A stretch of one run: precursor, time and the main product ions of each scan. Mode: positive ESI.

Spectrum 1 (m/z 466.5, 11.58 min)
466.5 (100), 466.5 (84), 466.3 (9), 464.8 (8), 464.5 (9), 464.3 (8), 463.7 (11), 463.3 (8), 439.6 (11), 362.9 (8), 352.8 (14), 295.0 (8), 289.2 (8), 270.3 (8), 243.3 (10), 243.2 (8), 242.3 (9), 242.2 (8), 227.0 (16), 170.6 (7), 149.1 (8), 148.9 (8)

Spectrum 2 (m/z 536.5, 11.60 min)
536.6 (100), 536.4 (2), 534.8 (2), 534.6 (4), 533.9 (2), 362.9 (2), 340.4 (3), 293.2 (2), 284.3 (3), 284.3 (6), 282.3 (2), 270.3 (3), 266.0 (3), 257.3 (2), 243.9 (3), 227.0 (3), 216.1 (2), 208.6 (2), 207.2 (2), 182.1 (3), 159.0 (3), 99.9 (2)

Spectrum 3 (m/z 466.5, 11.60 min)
466.9 (6), 466.5 (100), 466.5 (68), 464.8 (5), 464.3 (5), 463.8 (6), 463.3 (5), 463.2 (7), 382.0 (6), 362.9 (5), 331.2 (5), 330.1 (5), 329.2 (5), 314.3 (5), 296.3 (5), 282.2 (5), 270.3 (5), 244.3 (5), 227.0 (5), 215.2 (5), 179.2 (5), 128.0 (7)

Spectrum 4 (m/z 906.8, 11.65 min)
906.8 (10), 906.7 (10), 904.6 (15), 903.6 (16), 820.6 (10), 770.9 (43), 702.9 (25), 635.9 (9), 634.9 (32), 566.9 (29), 498.9 (17), 430.9 (19), 423.5 (9), 371.2 (9), 366.9 (13), 363.9 (11), 362.9 (38), 243.9 (10), 228.9 (12), 228.0 (12), 227.0 (100), 66.0 (10)

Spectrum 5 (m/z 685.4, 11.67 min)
685.7 (1), 685.6 (1), 685.6 (1), 685.4 (100), 683.6 (1), 683.4 (2), 664.5 (1), 650.8 (1), 524.7 (1), 509.0 (1), 447.9 (1), 419.1 (1), 399.2 (1), 298.9 (1), 294.9 (1), 276.2 (1), 272.7 (1), 243.2 (1), 226.9 (2), 208.0 (1), 179.1 (1), 147.1 (1)

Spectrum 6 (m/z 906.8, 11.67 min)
906.8 (9), 868.4 (8), 838.8 (12), 772.8 (8), 771.9 (7), 770.9 (37), 702.9 (19), 702.8 (8), 634.9 (22), 566.9 (12), 565.4 (8), 554.1 (9), 498.9 (18), 430.9 (25), 363.9 (9), 362.9 (37), 298.7 (10), 288.9 (8), 227.0 (100), 216.9 (8), 209.2 (8), 72.1 (9)

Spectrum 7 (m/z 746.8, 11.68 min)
746.8 (38), 744.7 (6), 743.8 (5), 711.4 (17), 710.4 (44), 709.4 (100), 695.5 (6), 694.4 (6), 693.3 (8), 659.5 (6), 653.3 (8), 609.8 (5), 495.3 (8), 494.6 (6), 473.9 (6), 439.0 (6), 409.8 (6), 384.2 (5), 339.0 (5), 269.0 (6), 226.9 (16), 159.0 (5)

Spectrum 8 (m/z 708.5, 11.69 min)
708.6 (8), 708.5 (55), 704.6 (8), 665.5 (9), 664.5 (15), 663.5 (98), 608.4 (9), 607.4 (21), 552.3 (23), 551.3 (43), 498.3 (8), 497.3 (11), 496.3 (32), 495.3 (100), 439.2 (28), 431.9 (7), 383.1 (10), 362.9 (6), 357.4 (6), 333.6 (7), 302.2 (6), 227.0 (16)

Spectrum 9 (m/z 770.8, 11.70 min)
770.8 (13), 727.5 (6), 702.9 (6), 701.7 (5), 634.9 (18), 566.9 (21), 498.9 (23), 431.9 (7), 430.9 (25), 374.2 (5), 362.9 (26), 361.1 (6), 261.9 (5), 237.2 (5), 227.9 (5), 227.0 (100), 218.1 (6), 175.8 (8), 159.0 (28), 108.1 (12), 84.0 (5), 46.8 (6)

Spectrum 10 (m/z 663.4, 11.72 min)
663.4 (100), 661.4 (16), 608.4 (16), 607.4 (24), 598.4 (9), 552.3 (13), 551.3 (23), 538.6 (9), 497.3 (14), 496.3 (33), 495.3 (86), 447.9 (9), 439.2 (69), 430.9 (16), 388.9 (11), 383.1 (24), 362.9 (35), 321.9 (10), 226.9 (27), 159.0 (19), 137.2 (11), 135.1 (10)

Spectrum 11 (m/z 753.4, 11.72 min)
753.4 (8), 751.5 (5), 749.5 (6), 713.4 (5), 712.4 (5), 712.4 (22), 712.0 (5), 711.4 (52), 710.4 (24), 709.4 (62), 694.3 (5), 688.4 (9), 687.4 (23), 686.4 (25), 685.4 (100), 495.3 (5), 419.8 (7), 419.2 (5), 362.9 (10), 344.8 (5), 232.9 (5), 227.0 (9)

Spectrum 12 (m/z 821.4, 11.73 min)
821.6 (13), 752.7 (9), 747.5 (8), 688.4 (9), 687.4 (10), 686.4 (42), 685.4 (100), 492.3 (8), 488.8 (8), 488.3 (10), 254.0 (8), 227.0 (24), 201.0 (8), 164.1 (8), 163.1 (8), 163.1 (9), 161.1 (13), 159.1 (8), 159.0 (11), 125.3 (8), 69.9 (8), 56.8 (8)

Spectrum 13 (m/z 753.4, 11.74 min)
753.7 (6), 753.5 (9), 753.4 (8), 726.4 (6), 713.4 (6), 712.4 (25), 711.4 (42), 710.4 (41), 709.4 (64), 695.4 (7), 693.4 (7), 687.4 (12), 686.4 (48), 685.4 (100), 653.8 (5), 616.8 (4), 401.2 (4), 350.9 (5), 271.0 (5), 227.0 (8), 224.9 (4), 94.1 (5)

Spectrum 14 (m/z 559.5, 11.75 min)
559.8 (8), 559.5 (100), 559.4 (35), 559.2 (7), 541.5 (7), 540.6 (7), 540.4 (9), 524.7 (7), 516.6 (10), 503.4 (7), 424.9 (13), 372.7 (7), 356.9 (7), 354.9 (11), 289.9 (14), 288.9 (13), 285.6 (10), 271.1 (7), 227.0 (10), 220.9 (7), 216.9 (7), 159.0 (11)

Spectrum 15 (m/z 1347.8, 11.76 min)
1347.9 (11), 1017.8 (3), 726.5 (4), 688.4 (4), 687.4 (13), 686.4 (45), 685.4 (100), 608.4 (3), 430.9 (5), 362.9 (4), 226.9 (6)

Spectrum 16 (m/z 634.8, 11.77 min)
634.9 (11), 591.5 (11), 536.6 (13), 498.9 (27), 430.9 (59), 371.2 (10), 362.9 (63), 359.3 (9), 331.2 (9), 330.5 (8), 326.9 (9), 311.3 (9), 310.9 (9), 294.9 (19), 283.3 (9), 276.0 (8), 229.0 (12), 227.0 (100), 192.1 (9), 159.0 (52), 143.5 (9), 48.7 (10)

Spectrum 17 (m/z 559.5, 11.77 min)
559.5 (100), 559.4 (27), 557.4 (6), 557.4 (6), 523.1 (4), 516.5 (5), 513.4 (4), 501.4 (4), 493.1 (6), 420.9 (5), 389.8 (4), 362.9 (5), 353.1 (5), 338.3 (5), 312.3 (6), 300.9 (4), 288.9 (5), 285.9 (5), 218.9 (5), 216.9 (7), 215.1 (6), 203.9 (4)

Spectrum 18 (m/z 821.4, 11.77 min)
700.7 (10), 686.4 (45), 685.4 (100), 562.4 (9), 489.3 (9), 488.3 (16), 427.0 (11), 413.3 (9), 362.9 (14), 347.1 (11), 311.9 (9), 289.1 (9), 270.0 (9), 227.0 (34), 225.1 (10), 216.9 (9), 163.1 (10), 162.1 (20), 161.1 (20), 159.0 (9), 156.1 (11), 154.2 (11)

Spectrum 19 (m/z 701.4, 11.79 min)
701.5 (12), 701.4 (93), 699.7 (6), 699.5 (11), 699.4 (9), 699.0 (33), 698.7 (7), 698.5 (17), 617.5 (7), 566.9 (30), 498.9 (13), 431.9 (13), 430.9 (100), 362.9 (41), 294.9 (9), 290.1 (7), 289.1 (6), 261.7 (7), 227.0 (89), 159.0 (13), 157.1 (8), 75.1 (8)

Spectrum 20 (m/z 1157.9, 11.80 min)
1158.0 (21), 1154.8 (7), 1093.3 (7), 1087.8 (10), 855.8 (8), 752.5 (8), 659.6 (11), 624.8 (8), 566.9 (11), 515.9 (15), 507.1 (7), 496.6 (13), 495.6 (29), 494.6 (100), 448.9 (8), 422.9 (7), 362.9 (7), 320.9 (8), 226.9 (24), 212.9 (8), 168.1 (7), 108.3 (7)

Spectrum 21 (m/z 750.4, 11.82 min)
747.6 (9), 747.1 (7), 746.8 (10), 714.4 (8), 712.4 (41), 711.4 (54), 710.4 (52), 709.4 (100), 707.6 (6), 704.3 (6), 693.4 (7), 687.5 (6), 686.4 (10), 685.4 (53), 663.5 (7), 653.3 (9), 637.5 (6), 542.7 (6), 494.6 (11), 446.9 (6), 388.9 (6), 227.0 (19)

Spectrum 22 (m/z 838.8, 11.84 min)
838.9 (7), 772.5 (6), 770.9 (9), 770.8 (10), 702.9 (33), 636.9 (6), 634.9 (21), 567.9 (6), 567.6 (6), 566.9 (35), 498.9 (7), 431.9 (10), 430.9 (23), 363.9 (8), 362.9 (21), 294.9 (13), 227.0 (100), 180.7 (6), 173.1 (16), 159.0 (23), 108.3 (6), 85.5 (5)

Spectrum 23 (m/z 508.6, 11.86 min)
508.6 (100), 508.4 (3), 506.5 (9), 505.5 (5), 504.5 (4), 487.3 (4), 469.4 (4), 441.3 (3), 439.2 (5), 420.2 (3), 413.7 (4), 399.2 (4), 372.2 (4), 371.2 (8), 340.4 (5), 272.5 (4), 270.3 (5), 265.6 (3), 256.3 (3), 204.9 (3), 159.0 (3), 133.0 (4)

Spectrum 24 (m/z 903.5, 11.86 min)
903.6 (17), 901.7 (10), 838.9 (12), 771.9 (8), 770.8 (27), 702.9 (13), 634.9 (17), 626.3 (14), 625.3 (22), 566.9 (14), 565.3 (16), 539.3 (11), 538.3 (11), 504.2 (8), 498.9 (22), 430.9 (19), 362.9 (25), 294.9 (13), 257.3 (10), 227.9 (10), 227.0 (100), 184.9 (8)

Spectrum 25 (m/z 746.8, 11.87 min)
746.8 (37), 746.7 (9), 746.6 (9), 744.8 (13), 743.6 (6), 711.4 (14), 710.4 (24), 709.4 (100), 702.9 (7), 693.4 (12), 685.4 (8), 651.9 (6), 610.2 (7), 584.0 (7), 494.6 (11), 489.2 (6), 444.6 (7), 417.2 (6), 243.9 (8), 239.1 (6), 227.0 (22), 159.0 (7)

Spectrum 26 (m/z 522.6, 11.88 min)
522.6 (100), 522.5 (1), 522.3 (1), 520.6 (1), 520.6 (4), 520.5 (3), 488.3 (1), 463.5 (1), 440.1 (1), 388.9 (2), 385.2 (1), 362.9 (1), 350.8 (1), 284.0 (1), 271.3 (1), 270.3 (2), 268.3 (1), 252.9 (1), 226.9 (1), 216.9 (1), 184.9 (1), 137.1 (1)

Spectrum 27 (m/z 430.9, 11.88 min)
429.4 (4), 429.3 (4), 428.3 (4), 428.3 (4), 428.1 (4), 309.3 (4), 294.9 (5), 285.1 (4), 228.0 (7), 227.0 (100), 204.9 (5), 173.1 (4), 160.0 (10), 159.0 (15), 144.1 (5), 105.2 (6), 93.0 (5), 91.0 (6), 88.6 (5), 61.2 (4), 54.0 (4), 45.0 (4)

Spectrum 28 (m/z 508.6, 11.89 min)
508.6 (100), 508.3 (5), 506.6 (10), 506.4 (5), 505.3 (4), 464.2 (4), 427.5 (4), 408.1 (5), 371.2 (10), 356.4 (5), 284.3 (4), 271.3 (4), 270.3 (5), 268.3 (5), 256.3 (8), 243.3 (4), 227.0 (4), 188.9 (4), 184.9 (4), 176.0 (5), 127.1 (4), 125.5 (4)

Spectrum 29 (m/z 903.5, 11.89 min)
903.6 (25), 900.8 (7), 885.6 (9), 838.8 (7), 770.9 (26), 702.9 (15), 625.3 (11), 566.9 (9), 566.2 (13), 539.3 (9), 538.3 (18), 521.3 (8), 503.5 (7), 498.9 (15), 430.9 (28), 362.9 (33), 329.5 (8), 294.9 (19), 227.0 (100), 159.0 (18), 123.9 (7), 65.1 (7)

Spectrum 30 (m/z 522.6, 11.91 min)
522.8 (1), 522.6 (100), 522.4 (2), 520.6 (5), 520.5 (1), 519.8 (1), 519.2 (1), 514.8 (1), 393.2 (1), 388.9 (2), 387.0 (1), 339.4 (1), 326.2 (1), 320.9 (1), 282.3 (1), 271.3 (1), 270.3 (2), 268.9 (1), 260.6 (1), 227.0 (1), 185.9 (1), 184.9 (2)

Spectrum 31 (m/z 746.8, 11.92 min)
746.8 (31), 746.6 (12), 744.8 (19), 742.5 (8), 711.4 (27), 710.4 (37), 709.5 (9), 709.4 (100), 694.4 (9), 693.3 (19), 640.0 (10), 634.9 (12), 494.6 (9), 491.6 (8), 420.9 (8), 415.3 (9), 336.9 (9), 269.0 (9), 256.1 (8), 227.0 (28), 159.0 (12), 121.0 (10)

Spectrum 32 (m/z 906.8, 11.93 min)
904.6 (49), 838.8 (14), 771.9 (13), 770.9 (50), 702.9 (26), 634.9 (18), 627.3 (16), 626.3 (14), 625.3 (28), 582.3 (14), 566.9 (33), 565.2 (19), 538.3 (59), 503.2 (17), 498.9 (19), 430.9 (24), 362.9 (37), 294.9 (17), 227.0 (100), 216.9 (12), 159.0 (35), 56.1 (12)

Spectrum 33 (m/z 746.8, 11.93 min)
746.8 (44), 746.7 (8), 744.8 (12), 743.8 (8), 743.6 (7), 737.5 (7), 711.4 (22), 710.4 (40), 709.4 (100), 701.7 (7), 694.3 (7), 693.3 (13), 678.5 (7), 494.6 (9), 472.9 (11), 441.3 (9), 336.9 (7), 242.9 (13), 227.0 (30), 214.2 (8), 208.9 (8), 144.7 (8)

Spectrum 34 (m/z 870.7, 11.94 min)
870.8 (11), 868.8 (14), 867.6 (11), 702.9 (12), 634.9 (16), 566.9 (13), 529.9 (10), 498.9 (11), 473.9 (10), 472.9 (9), 431.9 (12), 430.9 (21), 362.9 (21), 306.5 (9), 297.1 (10), 283.9 (10), 253.1 (9), 242.9 (10), 228.0 (9), 226.9 (100), 201.0 (11), 159.0 (17)

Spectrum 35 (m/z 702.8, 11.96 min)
701.0 (12), 700.7 (7), 700.5 (8), 700.1 (7), 699.7 (8), 699.5 (16), 669.5 (7), 589.4 (7), 566.9 (23), 498.9 (32), 484.8 (8), 430.9 (100), 362.9 (49), 289.1 (7), 231.1 (8), 229.0 (11), 228.0 (7), 227.0 (95), 224.9 (8), 159.0 (66), 103.6 (9), 50.3 (10)

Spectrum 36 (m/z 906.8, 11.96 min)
904.6 (16), 903.6 (22), 886.6 (6), 838.8 (10), 770.9 (43), 702.9 (21), 634.9 (14), 625.3 (16), 607.2 (7), 566.9 (14), 566.2 (8), 539.3 (7), 538.3 (13), 503.2 (7), 431.9 (7), 430.9 (15), 362.9 (40), 294.9 (12), 227.0 (100), 174.9 (6), 159.0 (11), 47.8 (7)

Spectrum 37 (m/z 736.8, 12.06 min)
736.5 (21), 733.5 (9), 732.8 (10), 723.3 (12), 703.9 (8), 606.5 (12), 599.0 (8), 566.9 (11), 499.9 (8), 498.9 (17), 496.6 (9), 495.6 (10), 430.9 (27), 429.9 (10), 408.3 (9), 406.2 (9), 362.9 (36), 362.8 (9), 294.9 (9), 293.0 (8), 227.0 (100), 174.0 (10)

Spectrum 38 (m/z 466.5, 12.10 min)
466.8 (4), 466.5 (100), 464.8 (2), 464.5 (3), 463.8 (4), 463.3 (2), 438.4 (2), 430.9 (4), 430.3 (2), 427.3 (2), 328.8 (2), 327.6 (2), 327.2 (2), 286.0 (2), 270.3 (2), 266.0 (2), 243.3 (2), 242.9 (2), 242.3 (3), 227.0 (5), 159.0 (2), 91.0 (2)

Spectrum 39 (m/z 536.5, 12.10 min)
536.6 (100), 534.6 (7), 534.3 (6), 533.8 (9), 533.3 (10), 503.1 (7), 404.9 (5), 336.9 (4), 330.9 (5), 319.8 (4), 285.3 (7), 284.3 (4), 284.3 (10), 270.3 (4), 268.3 (4), 267.1 (4), 266.0 (4), 263.2 (5), 254.3 (5), 240.3 (4), 228.0 (5), 226.2 (4)

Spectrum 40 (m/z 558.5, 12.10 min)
558.6 (100), 558.4 (11), 556.4 (7), 556.3 (9), 555.8 (8), 555.6 (8), 553.9 (8), 479.2 (8), 425.9 (7), 367.6 (9), 357.1 (7), 353.1 (9), 352.9 (7), 315.1 (8), 311.3 (7), 285.9 (9), 285.2 (9), 282.2 (8), 226.9 (7), 159.0 (12), 80.5 (7), 68.3 (9)

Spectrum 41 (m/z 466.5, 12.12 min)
466.8 (3), 466.7 (2), 466.6 (2), 466.5 (100), 466.3 (5), 464.8 (2), 463.5 (3), 447.7 (2), 437.1 (2), 415.9 (2), 362.9 (3), 350.3 (2), 345.8 (2), 330.8 (2), 294.9 (2), 282.1 (2), 278.2 (2), 242.3 (2), 242.3 (4), 227.0 (7), 208.1 (2), 159.0 (3)

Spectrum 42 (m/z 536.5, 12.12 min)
536.6 (100), 536.4 (7), 534.8 (9), 534.6 (14), 533.6 (10), 517.6 (7), 506.3 (8), 505.3 (8), 484.0 (10), 469.2 (7), 402.1 (9), 321.9 (7), 285.3 (8), 284.3 (8), 284.3 (20), 271.3 (8), 260.1 (8), 201.0 (7), 163.0 (9), 161.0 (8), 159.0 (8), 133.0 (10)

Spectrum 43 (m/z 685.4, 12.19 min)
685.7 (1), 685.4 (100), 685.2 (1), 682.6 (1), 665.5 (1), 650.4 (1), 566.9 (1), 515.4 (1), 495.3 (2), 449.9 (1), 430.9 (1), 404.3 (1), 362.9 (2), 347.3 (1), 323.4 (1), 285.8 (1), 257.0 (1), 244.2 (1), 227.0 (4), 160.0 (1), 159.0 (1), 119.8 (1)

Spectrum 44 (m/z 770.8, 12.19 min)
770.8 (8), 635.9 (9), 634.9 (23), 567.9 (6), 566.9 (22), 511.6 (5), 499.9 (8), 499.9 (9), 498.9 (50), 473.1 (10), 452.3 (7), 449.8 (6), 430.9 (32), 380.9 (6), 362.9 (27), 353.1 (8), 227.0 (100), 221.1 (6), 212.3 (5), 159.0 (35), 130.8 (6), 77.3 (7)

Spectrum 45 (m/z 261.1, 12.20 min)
261.1 (100), 261.0 (8), 259.1 (10), 259.0 (5), 240.1 (8), 221.1 (8), 179.0 (8), 138.1 (8), 120.1 (9)

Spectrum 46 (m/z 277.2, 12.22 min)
277.2 (100), 277.1 (14), 277.1 (6), 209.0 (9), 201.6 (8), 181.1 (10), 68.2 (7)

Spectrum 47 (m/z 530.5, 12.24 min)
530.5 (100), 530.4 (9), 530.3 (5), 528.5 (10), 519.5 (5), 489.5 (5), 465.2 (8), 463.0 (5), 430.9 (6), 363.9 (5), 362.9 (5), 328.1 (6), 295.0 (5), 268.3 (6), 255.5 (7), 255.3 (5), 229.4 (5), 227.0 (35), 212.2 (6), 159.0 (8), 155.6 (6), 122.1 (7)

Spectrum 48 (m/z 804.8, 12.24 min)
800.6 (11), 668.9 (10), 634.9 (19), 597.9 (10), 514.4 (11), 500.9 (10), 498.9 (17), 448.0 (11), 430.9 (26), 409.3 (11), 362.9 (32), 227.0 (100), 226.5 (9), 200.9 (10), 162.1 (9), 159.0 (37), 147.1 (11), 146.1 (54), 138.1 (9), 129.1 (10), 110.8 (10), 108.1 (10)

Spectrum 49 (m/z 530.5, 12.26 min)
530.5 (100), 530.4 (5), 528.6 (13), 528.3 (5), 527.4 (5), 511.4 (7), 440.8 (6), 440.4 (5), 394.2 (6), 362.9 (6), 331.0 (6), 310.3 (6), 294.9 (12), 288.8 (5), 279.1 (5), 243.1 (6), 228.0 (6), 227.0 (29), 219.1 (6), 159.0 (12), 137.1 (5), 121.4 (7)

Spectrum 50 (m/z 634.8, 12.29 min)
634.7 (5), 632.5 (4), 570.3 (4), 566.9 (6), 539.6 (4), 506.4 (4), 500.9 (4), 498.9 (11), 482.5 (6), 431.9 (4), 431.1 (4), 430.9 (42), 398.8 (7), 363.0 (5), 362.9 (58), 282.3 (5), 229.0 (5), 228.0 (5), 227.0 (100), 159.0 (33), 136.0 (5), 130.4 (5)

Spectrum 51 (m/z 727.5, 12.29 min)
727.5 (13), 688.4 (4), 687.4 (6), 686.4 (66), 685.4 (100), 669.6 (3), 456.9 (3), 430.9 (4), 420.9 (4), 294.9 (3), 226.9 (4), 159.0 (3)

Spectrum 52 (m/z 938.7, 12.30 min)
868.8 (10), 722.7 (9), 702.9 (15), 634.9 (18), 573.2 (10), 566.9 (20), 498.9 (16), 494.6 (10), 465.2 (9), 453.2 (10), 438.1 (10), 433.9 (9), 430.9 (27), 362.9 (36), 301.2 (11), 284.2 (9), 277.2 (10), 276.2 (9), 227.0 (100), 226.9 (11), 175.0 (10), 159.0 (16)

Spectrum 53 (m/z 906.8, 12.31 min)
906.8 (11), 904.6 (7), 903.6 (13), 838.8 (18), 770.8 (44), 704.9 (7), 703.9 (8), 702.9 (60), 635.9 (11), 635.4 (7), 634.9 (31), 566.9 (37), 507.1 (10), 498.9 (30), 430.9 (32), 412.3 (8), 363.9 (10), 362.9 (41), 294.9 (23), 242.9 (7), 227.0 (100), 159.0 (22)

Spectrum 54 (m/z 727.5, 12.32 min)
727.7 (4), 727.6 (5), 727.6 (4), 727.5 (10), 724.5 (3), 688.5 (4), 687.4 (12), 686.4 (62), 685.4 (100), 587.8 (4), 478.8 (3), 458.9 (4), 388.9 (4), 374.9 (3), 362.9 (3), 337.1 (3), 323.0 (3), 249.9 (3), 227.0 (9), 221.1 (3), 182.1 (3), 159.0 (8)

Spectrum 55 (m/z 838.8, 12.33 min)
839.1 (5), 770.8 (18), 703.9 (8), 702.9 (42), 634.9 (35), 605.6 (5), 585.4 (6), 567.9 (5), 566.9 (30), 526.0 (6), 498.9 (15), 496.9 (5), 459.0 (5), 430.9 (39), 401.8 (6), 362.9 (34), 336.9 (5), 309.2 (5), 228.0 (6), 227.0 (100), 159.0 (11), 137.2 (5)

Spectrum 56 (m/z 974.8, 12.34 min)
906.8 (8), 895.8 (8), 839.8 (8), 838.8 (25), 771.9 (8), 770.8 (17), 718.8 (8), 703.9 (11), 702.9 (32), 634.9 (11), 566.9 (21), 498.9 (14), 465.2 (9), 452.5 (10), 431.1 (8), 430.9 (41), 362.9 (34), 295.2 (8), 294.9 (14), 227.0 (100), 159.0 (8), 73.6 (8)

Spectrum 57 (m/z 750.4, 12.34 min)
748.9 (10), 748.6 (8), 747.9 (18), 746.8 (21), 716.5 (7), 713.4 (8), 712.4 (16), 711.4 (43), 710.4 (48), 709.4 (100), 686.4 (8), 685.4 (9), 685.3 (8), 664.2 (7), 655.3 (7), 430.9 (11), 362.9 (11), 320.1 (8), 302.7 (8), 227.0 (25), 217.9 (7), 111.3 (8)

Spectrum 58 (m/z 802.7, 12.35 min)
802.8 (9), 799.5 (10), 770.9 (8), 602.8 (8), 566.9 (12), 523.6 (8), 501.9 (8), 498.9 (32), 477.1 (8), 432.3 (8), 431.0 (8), 430.9 (24), 362.9 (18), 341.2 (8), 296.3 (7), 271.1 (7), 264.9 (8), 247.8 (11), 228.0 (9), 227.0 (100), 137.1 (7), 95.7 (7)

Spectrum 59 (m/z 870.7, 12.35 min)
866.6 (10), 830.1 (9), 804.7 (8), 770.9 (9), 663.2 (9), 637.9 (8), 635.9 (9), 634.9 (10), 593.3 (9), 567.0 (9), 499.9 (8), 498.9 (11), 437.1 (9), 430.9 (35), 294.9 (14), 227.0 (100), 200.9 (8), 159.0 (38), 145.1 (9), 115.8 (10), 99.5 (9), 97.9 (9)

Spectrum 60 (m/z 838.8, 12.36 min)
838.8 (6), 771.9 (6), 770.8 (13), 705.9 (5), 704.9 (5), 702.9 (43), 634.9 (22), 567.9 (5), 566.9 (51), 498.9 (11), 441.4 (7), 430.9 (39), 362.9 (16), 305.2 (5), 294.9 (8), 291.2 (8), 228.0 (5), 228.0 (9), 227.0 (100), 159.0 (30), 157.0 (6), 135.0 (5)

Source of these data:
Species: Cyanobacteria
MS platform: maXis
Preparation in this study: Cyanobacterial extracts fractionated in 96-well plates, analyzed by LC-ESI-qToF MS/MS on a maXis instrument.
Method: LC-ESI-qToF MS/MS, maXis
Project: Cyanobacteria
